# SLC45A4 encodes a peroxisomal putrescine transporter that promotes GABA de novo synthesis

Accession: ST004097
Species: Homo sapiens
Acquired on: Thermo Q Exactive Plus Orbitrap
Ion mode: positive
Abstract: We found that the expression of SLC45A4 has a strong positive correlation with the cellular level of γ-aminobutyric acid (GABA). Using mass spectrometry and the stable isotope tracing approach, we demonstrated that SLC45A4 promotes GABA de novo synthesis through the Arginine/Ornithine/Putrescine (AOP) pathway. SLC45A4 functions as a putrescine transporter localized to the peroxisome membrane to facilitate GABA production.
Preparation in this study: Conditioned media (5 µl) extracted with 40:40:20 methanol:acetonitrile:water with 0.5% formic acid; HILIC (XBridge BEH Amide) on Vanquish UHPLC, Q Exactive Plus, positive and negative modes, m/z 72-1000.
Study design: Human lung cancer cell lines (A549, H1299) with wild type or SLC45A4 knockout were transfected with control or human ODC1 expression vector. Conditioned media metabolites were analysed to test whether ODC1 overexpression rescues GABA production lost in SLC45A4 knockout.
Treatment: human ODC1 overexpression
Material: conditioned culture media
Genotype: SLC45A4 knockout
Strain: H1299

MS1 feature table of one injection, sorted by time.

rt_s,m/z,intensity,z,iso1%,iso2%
577,113.054,4.2e4,-,-,-
578,284.870,9.1e4,-,-,-
578,256.264,5.1e4,-,-,-
578,407.284,4.6e4,-,-,-
578,224.149,4.5e4,-,-,-
578,276.119,1.2e5,-,-,-
578,185.081,4.5e4,-,-,-
578,200.201,4.4e4,-,-,-
578,148.080,4.3e4,-,-,-
578,195.114,1.2e5,-,-,-
578,196.097,7.0e4,-,-,-
579,206.067,7.3e4,-,-,-
579,350.327,4.7e4,-,-,-
579,175.108,4.5e4,-,-,-
579,150.113,4.5e4,-,-,-
579,182.068,1.3e5,-,-,-
579,203.068,2.2e5,-,-,-
579,264.846,9.6e4,-,-,-
579,179.118,5.8e4,-,-,-
579,181.134,5.3e4,-,-,-
579,213.160,4.6e4,-,-,-
580,194.147,6.0e4,-,-,-
581,129.077,1.3e5,-,-,-
581,287.110,4.4e4,-,-,-
581,131.082,4.4e4,-,-,-
581,127.062,4.7e4,-,-,-
581,235.154,4.3e4,-,-,-
582,238.180,7.1e4,-,-,-
582,201.037,5.4e4,-,-,-
582,309.218,4.9e4,-,-,-
582,153.077,4.4e4,-,-,-
582,399.178,4.7e4,-,-,-
582,259.115,4.5e4,-,-,-
582,114.067,4.3e4,-,-,-
582,178.073,4.3e4,-,-,-
583,209.171,7.5e4,-,-,-
583,203.151,9.6e4,-,-,-
583,119.086,5.2e4,-,-,-
584,167.118,5.8e4,-,-,-
584,274.960,5.3e4,-,-,-
584,198.185,5.3e4,-,-,-
584,287.100,4.9e4,-,-,-
586,240.131,5.5e4,-,-,-
587,372.260,4.5e4,-,-,-
588,123.085,4.8e4,-,-,-
588,157.080,4.7e4,-,-,-
588,233.079,1.0e5,-,-,-
588,338.108,5.2e4,-,-,-
588,271.079,5.0e4,-,-,-
588,254.980,4.9e4,-,-,-
588,540.331,4.3e4,-,-,-
588,195.149,4.5e4,-,-,-
589,584.357,4.6e4,-,-,-
589,225.196,4.2e4,-,-,-
589,611.944,5.2e4,-,-,-
590,172.058,6.6e4,-,-,-
593,481.317,5.1e4,-,-,-
594,337.105,2.5e5,-,-,-
595,366.140,5.8e4,-,-,-
597,207.159,5.8e4,-,-,-
597,650.396,4.3e4,-,-,-
599,299.110,1.5e5,-,-,-
599,247.034,9.3e4,-,-,-
601,112.113,4.5e4,-,-,-
602,182.139,4.3e4,-,-,-
603,153.103,5.1e4,-,-,-
603,264.061,8.9e4,-,-,-
604,207.124,4.3e4,-,-,-
605,269.016,1.3e5,-,-,-
605,540.330,4.3e4,-,-,-
605,263.013,1.6e5,-,-,-
605,564.360,4.2e4,-,-,-
605,243.027,5.1e4,-,-,-
607,284.996,4.9e4,-,-,-
607,205.143,4.3e4,-,-,-
608,141.102,4.3e4,-,-,-
609,203.934,1.1e5,-,-,-
609,132.066,4.3e4,-,-,-
609,385.210,4.3e4,-,-,-
611,195.155,1.0e5,-,-,-
612,232.023,6.7e4,-,-,-
612,214.984,9.2e4,-,-,-
612,200.968,6.4e4,-,-,-
612,230.917,4.6e4,-,-,-
614,186.953,5.3e4,-,-,-
616,650.396,4.4e4,-,-,-
618,240.884,4.3e4,-,-,-
620,233.005,4.8e4,-,-,-
620,153.103,4.7e4,-,-,-
622,107.967,6.1e4,-,-,-
623,254.005,1.6e5,-,-,-
626,239.089,9.1e4,-,-,-
627,224.164,4.7e4,-,-,-
628,210.113,4.2e4,-,-,-
628,249.050,1.5e5,-,-,-
628,253.045,5.0e4,-,-,-
629,198.113,4.4e4,-,-,-
629,296.101,5.7e4,-,-,-
629,540.331,4.6e4,-,-,-
630,280.954,4.7e4,-,-,-
631,215.125,7.9e4,-,-,-
633,163.983,4.4e4,-,-,-
634,182.978,2.0e5,-,-,-
634,252.189,5.7e4,-,-,-
634,230.989,1.1e5,-,-,-
634,133.097,7.7e4,-,-,-
634,197.968,4.5e4,-,-,-
636,433.284,4.4e4,-,-,-
637,244.227,4.5e4,-,-,-
639,266.174,4.2e4,-,-,-
641,240.131,4.5e4,-,-,-
641,404.249,4.9e4,-,-,-
641,115.123,5.4e4,-,-,-
642,245.099,4.3e4,-,-,-
643,301.089,5.5e4,-,-,-
643,205.033,5.5e4,-,-,-
643,540.330,4.2e4,-,-,-
644,293.116,4.9e4,-,-,-
644,395.239,4.8e4,-,-,-
644,335.182,7.4e4,-,-,-
644,481.317,5.6e4,-,-,-
644,259.116,5.4e4,-,-,-
646,183.143,1.4e5,-,-,-
646,399.178,7.2e4,-,-,-
646,176.117,6.7e4,-,-,-
646,174.149,5.7e4,-,-,-
646,241.148,4.3e4,-,-,-
646,296.170,4.2e4,-,-,-
646,225.103,2.2e5,-,-,-
646,584.357,5.5e4,-,-,-
646,372.260,4.8e4,-,-,-
646,266.174,4.5e4,-,-,-
647,574.911,7.2e4,-,-,-
647,322.213,4.3e4,-,-,-
647,303.046,2.5e5,-,-,-
647,591.938,1.0e5,-,-,-
647,343.039,1.0e5,-,-,-
647,611.944,6.1e4,-,-,-
647,650.396,4.5e4,-,-,-
648,150.125,1.6e5,-,-,-
648,128.082,4.3e4,-,-,-
648,131.101,4.6e4,-,-,-
649,179.124,1.7e5,-,-,-
649,540.331,4.5e4,-,-,-
649,112.087,1.1e5,-,-,-
649,150.113,4.4e4,-,-,-
650,181.063,7.7e4,-,-,-
650,383.253,5.2e4,-,-,-
650,210.113,4.4e4,-,-,-
651,133.099,1.8e5,-,-,-
651,361.271,7.1e4,-,-,-
651,202.118,5.2e4,-,-,-
651,197.101,1.3e5,-,-,-
651,380.255,4.3e4,-,-,-
651,153.125,1.8e5,-,-,-
651,401.207,1.5e5,1,26,-
651,181.216,9.1e4,-,-,-
651,146.092,7.4e4,-,-,-
651,219.095,6.6e4,-,-,-
651,185.165,5.0e4,-,-,-
651,438.379,4.6e4,-,-,-
651,287.100,4.4e4,-,-,-
651,108.056,4.3e4,-,-,-
652,370.244,4.5e4,-,-,-
652,134.111,2.3e5,-,-,-
652,133.099,1.7e5,-,-,-
652,131.111,1.1e5,-,-,-
652,224.149,4.6e4,-,-,-
652,267.144,4.4e4,-,-,-
653,164.113,1.0e5,-,-,-
653,392.265,5.0e4,-,-,-
654,129.114,8.4e4,-,-,-
654,259.105,4.8e4,-,-,-
654,120.096,4.4e4,-,-,-
655,178.073,4.4e4,-,-,-
655,136.112,8.5e4,-,-,-
655,196.155,4.3e4,-,-,-
656,133.099,1.9e5,-,-,-
656,153.103,4.9e4,-,-,-
658,133.099,1.9e5,-,-,-
658,395.239,4.8e4,-,-,-
658,89.090,6.7e4,-,-,-
659,650.396,4.6e4,-,-,-
659,301.098,7.5e4,-,-,-
659,177.108,6.2e4,-,-,-
659,564.360,4.8e4,-,-,-
659,226.165,4.3e4,-,-,-
659,181.217,7.0e4,-,-,-
659,209.139,5.1e4,-,-,-
659,433.284,4.6e4,-,-,-
660,227.176,4.4e4,-,-,-
660,280.954,4.6e4,-,-,-
660,123.085,4.5e4,-,-,-
660,503.330,4.3e4,-,-,-
661,180.108,9.5e4,-,-,-
661,278.212,4.3e4,-,-,-
663,181.216,5.7e4,-,-,-
663,150.113,4.3e4,-,-,-
666,139.087,4.3e4,-,-,-
668,87.067,5.1e4,-,-,-
670,584.357,4.7e4,-,-,-
670,395.239,4.2e4,-,-,-
673,121.102,6.7e4,-,-,-
673,120.104,5.9e4,-,-,-
674,138.129,1.7e5,-,-,-
674,99.045,4.2e4,-,-,-
674,140.141,6.3e4,-,-,-
675,121.125,1.5e5,-,-,-
678,197.968,4.6e4,-,-,-
678,127.062,4.2e4,-,-,-
678,186.996,4.3e4,-,-,-
680,393.298,6.6e4,-,-,-
680,248.170,4.4e4,-,-,-
681,169.002,4.3e4,-,-,-
682,157.170,4.3e4,-,-,-
683,76.104,5.1e4,-,-,-
683,91.114,4.6e4,-,-,-
683,241.148,4.3e4,-,-,-
683,140.138,8.4e4,-,-,-
684,205.143,4.4e4,-,-,-
686,213.153,5.7e4,-,-,-
686,259.105,4.5e4,-,-,-
686,264.144,4.3e4,-,-,-
686,227.176,4.3e4,-,-,-
687,370.244,4.5e4,-,-,-
688,395.239,4.2e4,-,-,-
690,191.077,5.1e4,-,-,-
691,235.154,4.3e4,-,-,-
692,264.144,4.3e4,-,-,-
694,148.116,7.5e4,-,-,-
695,540.331,4.2e4,-,-,-
697,591.938,6.6e4,-,-,-
697,574.912,5.6e4,-,-,-
697,611.944,4.7e4,-,-,-
697,84.081,2.4e5,-,-,-
704,102.092,1.9e5,-,-,-
704,99.092,6.0e4,-,-,-
706,267.144,4.4e4,-,-,-
706,650.396,4.4e4,-,-,-
707,198.185,4.4e4,-,-,-
707,179.118,4.5e4,-,-,-
707,158.067,4.3e4,-,-,-
707,197.128,4.2e4,-,-,-
707,287.100,4.6e4,-,-,-
709,350.327,4.3e4,-,-,-
713,584.357,4.9e4,-,-,-
715,650.396,4.3e4,-,-,-
718,259.105,4.4e4,-,-,-
718,209.173,4.4e4,-,-,-
724,438.379,4.4e4,-,-,-
724,210.113,4.3e4,-,-,-
725,337.899,6.6e4,-,-,-
729,243.064,4.3e4,-,-,-
730,278.212,4.4e4,-,-,-
731,289.293,4.3e4,-,-,-
739,107.967,6.7e4,-,-,-
740,130.050,4.3e4,-,-,-
742,220.118,4.7e4,-,-,-
742,197.968,4.8e4,-,-,-
748,131.082,4.6e4,-,-,-
749,173.079,1.8e5,-,-,-
749,564.360,5.6e4,-,-,-
749,628.383,5.1e4,-,-,-
749,153.103,4.8e4,-,-,-
750,650.396,5.7e4,-,-,-
750,451.289,5.0e4,-,-,-
752,371.252,4.6e4,-,-,-
752,206.078,4.3e4,-,-,-
753,584.357,5.4e4,-,-,-
753,322.213,4.4e4,-,-,-
754,105.043,7.1e4,-,-,-
754,253.045,5.3e4,-,-,-
754,395.239,4.4e4,-,-,-
755,205.033,4.8e4,-,-,-
755,241.148,4.7e4,-,-,-
756,540.331,5.7e4,-,-,-
756,233.100,7.9e4,-,-,-
756,303.142,4.4e4,-,-,-
757,327.201,4.5e4,-,-,-
759,157.170,5.2e4,-,-,-
760,134.118,5.0e4,-,-,-
760,628.383,4.2e4,-,-,-
763,231.084,9.3e4,-,-,-
764,267.144,5.3e4,-,-,-
764,451.289,4.7e4,-,-,-
765,156.949,7.5e4,-,-,-
766,446.260,4.9e4,-,-,-
767,119.086,4.7e4,-,-,-
768,157.975,5.1e4,-,-,-
768,182.032,4.7e4,-,-,-
768,261.131,4.6e4,-,-,-
768,433.284,4.5e4,-,-,-
768,429.275,4.3e4,-,-,-
771,176.997,5.3e4,-,-,-
772,219.110,1.4e5,-,-,-
772,200.023,1.2e5,-,-,-
772,429.275,4.7e4,-,-,-
773,119.086,4.7e4,-,-,-
773,371.252,4.5e4,-,-,-
774,241.050,1.0e5,-,-,-
774,206.078,4.8e4,-,-,-
774,111.017,4.6e4,-,-,-
775,262.982,6.1e4,-,-,-
775,177.038,5.9e4,-,-,-
776,113.054,4.3e4,-,-,-
776,584.357,4.2e4,-,-,-
778,153.103,4.5e4,-,-,-
778,166.052,4.9e4,-,-,-
779,184.046,4.9e4,-,-,-
779,206.028,4.8e4,-,-,-
779,245.100,4.3e4,-,-,-
779,247.004,5.8e4,-,-,-
779,120.102,4.4e4,-,-,-
779,146.165,6.1e4,-,-,-
779,76.076,4.5e4,-,-,-
780,222.005,1.1e5,-,-,-
780,186.996,7.3e4,-,-,-
780,248.170,4.8e4,-,-,-
780,167.049,6.2e4,-,-,-
781,252.171,6.8e4,-,-,-
781,280.954,6.7e4,-,-,-
781,414.270,5.0e4,-,-,-
782,87.067,6.1e4,-,-,-
782,93.022,4.9e4,-,-,-
782,395.239,4.6e4,-,-,-
782,157.084,4.4e4,-,-,-
783,75.101,4.4e4,-,-,-
784,117.066,5.6e4,-,-,-
784,244.166,5.2e4,-,-,-
785,178.073,4.2e4,-,-,-
786,155.076,5.3e4,-,-,-
786,187.058,1.9e5,-,-,-
787,200.989,5.9e4,-,-,-
787,191.092,4.7e4,-,-,-
787,371.252,4.3e4,-,-,-
787,158.067,6.5e4,-,-,-
788,150.113,4.8e4,-,-,-
788,114.067,5.0e4,-,-,-
788,298.150,5.2e4,-,-,-
788,240.108,4.7e4,-,-,-
788,266.174,4.6e4,-,-,-
789,112.076,4.5e4,-,-,-
789,227.089,4.3e4,-,-,-
789,97.065,4.3e4,-,-,-
789,146.093,5.9e4,-,-,-
789,206.103,5.5e4,-,-,-
789,150.076,4.7e4,-,-,-
789,224.149,4.3e4,-,-,-
789,103.040,4.2e4,-,-,-
789,141.102,4.7e4,-,-,-
790,157.050,4.3e4,-,-,-
790,205.143,4.6e4,-,-,-
790,280.175,4.3e4,-,-,-
792,262.165,4.4e4,-,-,-
793,89.054,5.9e4,-,-,-
793,302.269,4.5e4,-,-,-
794,257.933,1.1e5,-,-,-
794,204.123,4.7e4,-,-,-
794,222.149,4.2e4,-,-,-
794,97.065,4.8e4,-,-,-
794,134.967,1.1e5,-,-,-
794,159.113,4.4e4,-,-,-
795,122.109,4.6e4,-,-,-
795,230.917,4.5e4,-,-,-
795,157.050,5.0e4,-,-,-
795,266.174,4.3e4,-,-,-
796,212.128,4.4e4,-,-,-
796,183.077,4.4e4,-,-,-
796,84.045,4.2e4,-,-,-
797,240.131,5.6e4,-,-,-
797,208.118,4.7e4,-,-,-
797,158.056,4.6e4,-,-,-
797,262.888,4.3e4,-,-,-
797,230.248,6.7e4,-,-,-
798,198.113,5.2e4,-,-,-
800,148.061,5.1e4,-,-,-
800,132.066,4.2e4,-,-,-
800,131.082,4.6e4,-,-,-
801,167.107,5.1e4,-,-,-
801,371.252,4.9e4,-,-,-
801,139.087,4.2e4,-,-,-
801,227.176,4.8e4,-,-,-
802,130.050,6.2e4,-,-,-
802,179.118,5.0e4,-,-,-
803,302.269,4.8e4,-,-,-
803,284.186,5.5e4,-,-,-
803,250.058,4.6e4,-,-,-
803,98.061,4.4e4,-,-,-
804,142.939,1.1e5,-,-,-
804,186.953,6.2e4,-,-,-
804,224.149,4.6e4,-,-,-
804,182.082,4.4e4,-,-,-
804,503.330,4.5e4,-,-,-
804,179.128,4.3e4,-,-,-
804,216.980,4.3e4,-,-,-
807,112.076,4.8e4,-,-,-
807,198.186,5.0e4,-,-,-
807,392.265,6.5e4,-,-,-
807,143.082,4.6e4,-,-,-
807,162.113,4.4e4,-,-,-
